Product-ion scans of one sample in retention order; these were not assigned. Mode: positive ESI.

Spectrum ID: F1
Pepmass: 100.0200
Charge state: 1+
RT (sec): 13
58.9539=43%
58.9983=78%
59.9547=4%
59.9991=7%
77.0086=65%
78.0094=4%
82.0140=100%
83.0145=7%
95.0190=12%

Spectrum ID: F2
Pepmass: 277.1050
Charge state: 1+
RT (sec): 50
55.8944=4%
83.0605=5%
85.0287=10%
217.0585=7%
231.1752=5%
259.0579=5%
259.1154=7%
277.1034=100%

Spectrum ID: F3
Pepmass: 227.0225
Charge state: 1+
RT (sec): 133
57.0376=15%
72.0384=16%
86.0962=21%
90.9062=19%
91.9121=35%
132.0453=19%
155.0707=37%
176.8997=17%
181.0503=26%
209.0807=42%
227.0227=100%

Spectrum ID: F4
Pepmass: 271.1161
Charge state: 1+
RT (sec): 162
70.0655=7%
73.0286=7%
84.9601=11%
99.0442=8%
102.0916=11%
125.0674=6%
130.9923=6%
155.0708=11%
181.0502=14%
181.0873=8%
225.0780=9%
248.0302=7%
248.9019=11%
271.1157=100%

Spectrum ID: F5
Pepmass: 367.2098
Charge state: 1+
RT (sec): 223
80.0248=6%
95.0491=7%
99.0443=13%
155.0709=13%
367.2102=100%

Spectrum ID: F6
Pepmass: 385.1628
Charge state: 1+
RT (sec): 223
70.0655=12%
89.0598=12%
112.0240=5%
164.9741=6%
167.1073=6%
183.1497=8%
211.1449=7%
286.1759=7%
385.1631=100%

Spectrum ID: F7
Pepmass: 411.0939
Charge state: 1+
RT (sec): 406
87.0441=7%
89.0598=8%
97.0285=7%
155.0710=11%
294.1088=7%
411.0948=100%

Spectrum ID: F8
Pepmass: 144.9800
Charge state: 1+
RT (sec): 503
62.9295=18%
103.9557=11%
121.9663=100%
144.9822=5%

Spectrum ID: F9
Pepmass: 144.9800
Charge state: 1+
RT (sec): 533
62.9295=18%
103.9557=10%
121.9663=100%
144.9824=6%

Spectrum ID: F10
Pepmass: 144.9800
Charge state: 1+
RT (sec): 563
62.9295=19%
103.9557=11%
121.9663=100%
144.9824=6%

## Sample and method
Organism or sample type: Homo sapiens
MS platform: Q Exactive
Preparation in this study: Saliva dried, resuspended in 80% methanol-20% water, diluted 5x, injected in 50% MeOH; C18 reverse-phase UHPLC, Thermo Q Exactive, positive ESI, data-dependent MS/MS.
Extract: 80% methanol
Time: 10:00 h
Material: saliva
Project: SEED - Saliva Dataset
Repository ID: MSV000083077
